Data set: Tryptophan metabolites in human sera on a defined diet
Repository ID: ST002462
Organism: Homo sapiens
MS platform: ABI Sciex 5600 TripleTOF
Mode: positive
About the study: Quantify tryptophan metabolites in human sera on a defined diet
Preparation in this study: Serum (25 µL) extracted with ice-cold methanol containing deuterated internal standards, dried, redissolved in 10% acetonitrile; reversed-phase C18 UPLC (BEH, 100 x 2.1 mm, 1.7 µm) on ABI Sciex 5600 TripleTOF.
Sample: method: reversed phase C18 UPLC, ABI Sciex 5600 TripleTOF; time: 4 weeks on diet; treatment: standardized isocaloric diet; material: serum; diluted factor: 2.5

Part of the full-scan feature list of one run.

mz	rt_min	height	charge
261.158	16.02	2.6e2	-
136.125	16.02	2.3e2	-
351.340	16.02	2.1e2	-
463.433	16.02	1.9e2	-
364.336	16.02	1.4e2	-
352.333	16.02	1.3e2	-
249.211	16.02	1.1e2	-
103.964	16.02	9.5e1	-
487.403	16.06	6.6e2	1
441.352	16.06	6.4e2	-
267.298	16.06	2.7e2	-
445.420	16.06	2.6e2	-
490.420	16.06	2.6e2	-
373.317	16.06	2.5e2	-
393.399	16.06	2.1e2	-
437.403	16.06	2.0e2	-
301.176	16.06	1.9e2	-
295.186	16.06	1.5e2	-
251.155	16.06	1.2e2	-
386.394	16.06	1.2e2	-
372.405	16.06	1.1e2	-
258.127	16.06	7.2e1	-
261.178	16.10	3.5e2	-
126.972	16.10	1.8e2	-
241.206	16.10	1.0e2	-
311.221	16.10	9.3e1	-
179.125	16.10	8.2e1	-
305.192	16.14	4.8e2	-
363.331	16.14	2.3e2	-
439.398	16.14	1.7e2	-
396.418	16.14	1.6e2	-
213.133	16.14	1.6e2	-
187.078	16.14	1.5e2	-
489.419	16.18	4.0e2	-
423.312	16.18	3.1e2	-
371.311	16.18	2.8e2	-
337.205	16.18	1.9e2	-
395.378	16.18	1.6e2	-
275.196	16.18	1.6e2	-
311.184	16.18	1.3e2	-
365.185	16.18	1.2e2	-
437.487	16.18	1.2e2	-
389.387	16.18	1.1e2	-
421.374	16.18	1.1e2	-
432.409	16.18	1.1e2	-
242.309	16.18	1.0e2	-
463.395	16.22	2.9e2	-
385.355	16.22	2.8e2	-
477.452	16.22	2.5e2	-
282.305	16.22	2.2e2	-
268.296	16.22	1.7e2	-
479.467	16.22	1.5e2	-
293.317	16.22	1.4e2	-
385.226	16.22	1.3e2	-
262.178	16.22	1.2e2	-
407.297	16.22	1.2e2	-
295.264	16.22	1.2e2	-
213.169	16.22	8.4e1	-
235.229	16.22	8.2e1	-
189.183	16.22	7.5e1	-
378.307	16.25	7.9e2	-
211.191	16.25	5.2e2	-
193.178	16.25	3.8e2	-
471.401	16.25	2.1e2	1
175.166	16.25	2.1e2	-
491.428	16.25	2.0e2	-
374.348	16.25	1.9e2	-
163.164	16.25	1.9e2	-
345.322	16.25	1.4e2	-
365.310	16.25	1.0e2	-
367.221	16.25	1.0e2	-
149.147	16.25	9.2e1	-
314.183	16.29	1.4e2	-
267.150	16.29	1.2e2	-
215.149	16.29	1.2e2	-
214.203	16.33	4.7e2	-
431.332	16.33	4.2e2	-
315.293	16.33	1.8e2	-
406.792	16.33	1.6e2	-
273.197	16.33	1.3e2	-
255.259	16.33	9.4e1	-
450.870	16.33	7.9e1	-
140.082	16.33	7.0e1	-
476.372	16.37	3.8e2	-
247.269	16.37	3.1e2	-
236.192	16.37	2.8e2	-
299.294	16.37	2.5e2	-
385.390	16.37	2.4e2	-
371.209	16.37	1.6e2	-
257.277	16.37	1.3e2	-
429.297	16.37	1.3e2	-
410.320	16.37	1.2e2	-
199.190	16.37	1.2e2	-
311.238	16.37	1.2e2	-
305.279	16.37	1.2e2	-
273.201	16.37	1.2e2	-
391.823	16.37	1.1e2	-
108.090	16.41	5.6e2	-
387.301	16.41	4.4e2	-
333.316	16.41	3.3e2	-
429.369	16.41	2.4e2	-
335.255	16.41	2.4e2	-
313.274	16.41	2.1e2	-
433.381	16.41	1.5e2	-
416.338	16.41	1.4e2	-
430.429	16.41	1.2e2	-
139.124	16.41	1.1e2	-
99.977	16.41	9.7e1	-
169.104	16.41	9.3e1	-
385.799	16.41	8.2e1	-
245.254	16.45	6.1e2	-
375.332	16.45	4.2e2	1
339.316	16.45	2.2e2	-
447.436	16.45	1.8e2	-
417.352	16.45	1.7e2	-
280.194	16.45	1.3e2	-
313.311	16.45	1.1e2	-
451.390	16.45	1.1e2	-
483.426	16.45	1.1e2	-
364.302	16.48	6.6e2	2
409.318	16.48	6.2e2	-
488.544	16.48	5.7e2	1
147.130	16.48	5.5e2	-
396.299	16.48	4.6e2	-
153.141	16.48	3.8e2	-
121.112	16.48	2.9e2	-
81.076	16.48	2.5e2	-
345.326	16.48	2.1e2	2
371.808	16.48	1.8e2	-
389.813	16.48	1.6e2	-
393.258	16.48	1.5e2	-
207.196	16.48	1.1e2	-
237.135	16.48	1.0e2	-
338.211	16.48	9.6e1	-
123.092	16.48	9.4e1	-
164.162	16.48	9.3e1	-
234.116	16.48	7.9e1	-
167.159	16.48	6.6e1	-
373.288	16.52	3.3e2	-
250.281	16.52	3.1e2	-
388.300	16.52	2.6e2	-
479.391	16.52	2.4e2	-
240.222	16.52	2.1e2	-
387.803	16.52	2.0e2	-
284.327	16.52	9.7e1	-
319.233	16.56	1.5e2	-
399.815	16.56	1.5e2	-
370.359	16.56	1.5e2	-
471.408	16.56	1.4e2	-
125.105	16.56	1.2e2	-
448.401	16.56	1.0e2	-
53.847	16.56	8.0e1	-
211.192	16.60	5.7e2	-
311.293	16.60	4.5e2	-
400.360	16.60	3.8e2	-
175.166	16.60	3.1e2	-
109.111	16.60	3.0e2	-
371.274	16.60	3.0e2	-
95.093	16.60	2.6e2	-
339.202	16.60	2.4e2	-
283.208	16.60	2.2e2	-
327.240	16.60	2.2e2	-
401.353	16.60	2.0e2	-
430.370	16.60	1.9e2	-
351.344	16.60	1.5e2	-
239.176	16.60	1.5e2	-
363.344	16.60	1.3e2	-
293.243	16.60	1.3e2	-
209.176	16.64	7.0e2	-
491.431	16.64	6.4e2	-
323.234	16.64	6.1e2	-
243.239	16.64	6.0e2	-
341.396	16.64	4.1e2	-
223.194	16.64	4.1e2	-
123.128	16.64	3.8e2	-
301.249	16.64	3.7e2	-
137.145	16.64	2.9e2	-
377.373	16.64	2.8e2	-
195.158	16.64	2.7e2	-
161.149	16.64	9.1e1	-
257.203	16.68	6.3e2	-
264.299	16.68	4.1e2	-
467.430	16.68	3.8e2	-
227.224	16.68	3.5e2	-
280.293	16.68	2.1e2	-
301.275	16.68	2.0e2	-
308.283	16.68	1.8e2	-
349.325	16.68	1.8e2	-
355.210	16.68	1.7e2	-
326.417	16.68	7.1e1	-
328.301	16.71	7.6e2	2
214.203	16.71	6.3e2	-
427.298	16.71	5.1e2	-
366.282	16.71	4.0e2	2
236.190	16.71	3.4e2	-
197.175	16.71	2.3e2	-
481.376	16.71	1.8e2	-
352.334	16.71	1.4e2	-
303.340	16.71	1.3e2	-
419.362	16.75	6.2e2	-
421.407	16.75	6.0e2	-
395.414	16.75	5.6e2	-
360.367	16.75	4.9e2	1
236.263	16.75	4.4e2	1
361.341	16.75	4.0e2	2
429.311	16.75	3.8e2	-
336.365	16.75	3.7e2	-
366.279	16.75	3.6e2	2
438.432	16.75	3.4e2	-
405.422	16.75	3.2e2	-
384.821	16.75	2.6e2	-
321.318	16.75	2.5e2	-
433.420	16.75	2.5e2	-
386.798	16.75	2.4e2	-
357.190	16.75	2.4e2	-
439.433	16.75	2.3e2	-
477.454	16.75	2.2e2	-
359.338	16.75	2.0e2	-
367.280	16.75	1.9e2	-
385.231	16.75	1.8e2	-
337.371	16.75	1.6e2	-
389.305	16.75	1.4e2	-
302.178	16.75	1.4e2	-
393.418	16.75	1.1e2	-
368.276	16.75	9.7e1	-
279.125	16.75	9.5e1	-
389.352	16.75	9.0e1	-
371.360	16.79	5.8e2	1
407.399	16.79	4.3e2	-
384.374	16.79	2.5e2	-
70.996	16.79	6.8e1	-
465.413	16.83	4.3e2	-
229.168	16.83	8.7e1	-
394.349	16.87	4.7e2	-
420.367	16.87	2.0e2	-
351.339	16.87	1.9e2	-
297.202	16.87	1.0e2	-
201.189	16.91	6.2e2	-
198.170	16.91	5.8e2	-
199.154	16.91	4.8e2	-
165.143	16.91	4.5e2	-
135.129	16.91	3.4e2	-
163.128	16.91	2.8e2	-
147.130	16.91	2.4e2	-
445.420	16.91	1.7e2	-
55.045	16.94	5.7e2	-
153.142	16.94	3.3e2	-
207.196	16.94	2.6e2	-
245.254	16.94	1.2e2	-
123.127	16.94	1.2e2	-
225.209	16.94	1.1e2	-
481.315	16.98	4.2e2	-
282.283	16.98	3.2e2	-
492.434	16.98	2.7e2	-
370.358	16.98	2.5e2	-
262.282	16.98	2.4e2	-
255.260	16.98	1.9e2	-
396.413	16.98	1.8e2	-
251.227	16.98	1.8e2	-
189.184	16.98	1.8e2	-
468.433	16.98	1.7e2	-
393.809	16.98	1.4e2	-
220.204	16.98	1.2e2	-
477.449	16.98	9.5e1	-
373.231	16.98	7.3e1	-
365.344	17.02	7.2e2	2
384.320	17.02	4.9e2	-
355.831	17.02	2.8e2	-
394.307	17.02	1.9e2	-
376.332	17.02	1.6e2	-
479.392	17.02	1.1e2	-
114.146	17.02	1.1e2	-
284.327	17.06	1.3e2	-
186.168	17.10	2.8e2	-
358.179	17.10	2.3e2	-
401.351	17.10	1.7e2	-
311.293	17.10	1.4e2	-
169.140	17.10	1.3e2	-
373.316	17.10	1.1e2	-
334.151	17.10	1.1e2	-
490.420	17.10	1.0e2	-
121.039	17.10	8.7e1	-
429.293	17.14	7.1e2	1
167.051	17.14	6.9e2	-
354.258	17.14	6.2e2	-
283.296	17.14	4.7e2	-
280.296	17.14	4.3e2	-
317.144	17.14	2.8e2	-
394.342	17.14	2.6e2	-
367.381	17.14	2.2e2	-
435.401	17.14	2.0e2	-
485.381	17.14	1.0e2	-
221.140	17.14	1.0e2	-
412.314	17.14	8.6e1	-
327.292	17.14	6.0e1	-
412.003	17.17	2.8e2	-
332.155	17.17	2.6e2	-
309.315	17.17	2.1e2	-
465.423	17.17	1.9e2	-
350.297	17.17	1.3e2	-
385.327	17.17	1.2e2	-
390.095	17.17	1.1e2	-
338.210	17.17	9.1e1	-
496.400	17.17	8.5e1	-
450.846	17.17	8.3e1	-
181.103	17.17	6.3e1	-
351.342	17.21	2.8e2	-
464.372	17.21	2.8e2	-
241.279	17.21	2.3e2	-
239.263	17.21	2.1e2	-
143.973	17.21	2.0e2	-
351.219	17.21	1.9e2	-
301.181	17.21	1.9e2	-
339.202	17.21	1.9e2	-
273.199	17.21	1.5e2	-
378.320	17.21	1.5e2	-
420.801	17.21	1.4e2	2
213.134	17.21	1.3e2	-
433.382	17.21	1.3e2	-
421.416	17.21	1.2e2	-
271.181	17.21	1.2e2	-
169.103	17.21	1.0e2	-
268.134	17.21	8.5e1	-
323.183	17.21	7.3e1	-
278.248	17.21	7.2e1	-
54.035	17.25	2.3e2	-
309.240	17.25	1.2e2	-
371.813	17.25	1.0e2	-
115.974	17.25	1.0e2	-
403.825	17.25	1.0e2	-
326.417	17.25	8.3e1	-
303.251	17.25	7.5e1	-
251.156	17.25	6.9e1	-
317.186	17.29	1.9e2	-
171.118	17.29	1.5e2	-
193.178	17.29	1.3e2	-
249.211	17.29	9.8e1	-
387.309	17.29	9.1e1	-
138.991	17.29	7.3e1	-
351.292	17.33	6.5e2	-
293.174	17.33	4.2e2	2
285.158	17.33	4.0e2	-
284.148	17.33	2.8e2	-
363.346	17.33	2.2e2	2
393.258	17.33	1.3e2	-
423.318	17.33	1.2e2	-
234.117	17.33	9.8e1	-
158.978	17.33	9.1e1	-
352.836	17.33	7.2e1	-
52.009	17.33	7.1e1	-
461.382	17.37	4.3e2	1
469.374	17.37	3.1e2	-
385.356	17.37	3.0e2	-
283.142	17.37	2.9e2	-
487.416	17.37	2.7e2	-
395.369	17.37	2.0e2	-
355.152	17.37	1.5e2	-
315.169	17.37	1.3e2	-
271.146	17.37	7.5e1	-
419.801	17.40	2.6e2	2
403.327	17.40	2.0e2	-
411.361	17.40	1.5e2	-
373.319	17.40	1.2e2	-
199.116	17.40	9.5e1	-
312.334	17.40	8.6e1	-
70.996	17.40	7.4e1	-
140.001	17.40	7.1e1	-
247.270	17.48	5.9e2	-
160.633	17.48	2.8e2	-
297.313	17.48	8.4e1	-
449.418	17.52	7.8e2	1
491.432	17.52	6.2e2	-
427.299	17.52	5.2e2	1
281.421	17.52	4.2e2	-
311.330	17.52	3.7e2	-
431.402	17.52	2.9e2	-
293.317	17.52	2.6e2	-
163.164	17.52	2.5e2	-
181.177	17.52	2.2e2	-
395.414	17.52	2.1e2	-
135.129	17.52	2.0e2	-
306.286	17.52	2.0e2	-
471.403	17.52	1.9e2	-
469.442	17.52	1.5e2	-
336.170	17.52	1.4e2	-
365.181	17.52	1.1e2	-
467.429	17.56	4.5e2	-
95.093	17.56	3.7e2	-
394.344	17.56	3.6e2	-
199.190	17.56	3.6e2	-
311.186	17.56	3.5e2	-
185.173	17.56	3.0e2	-
277.246	17.56	2.9e2	-
214.203	17.56	2.7e2	-
171.156	17.56	2.6e2	-
149.147	17.56	2.6e2	-
157.138	17.56	2.5e2	-
352.219	17.56	2.4e2	-
473.406	17.56	2.2e2	-
167.160	17.56	2.1e2	-
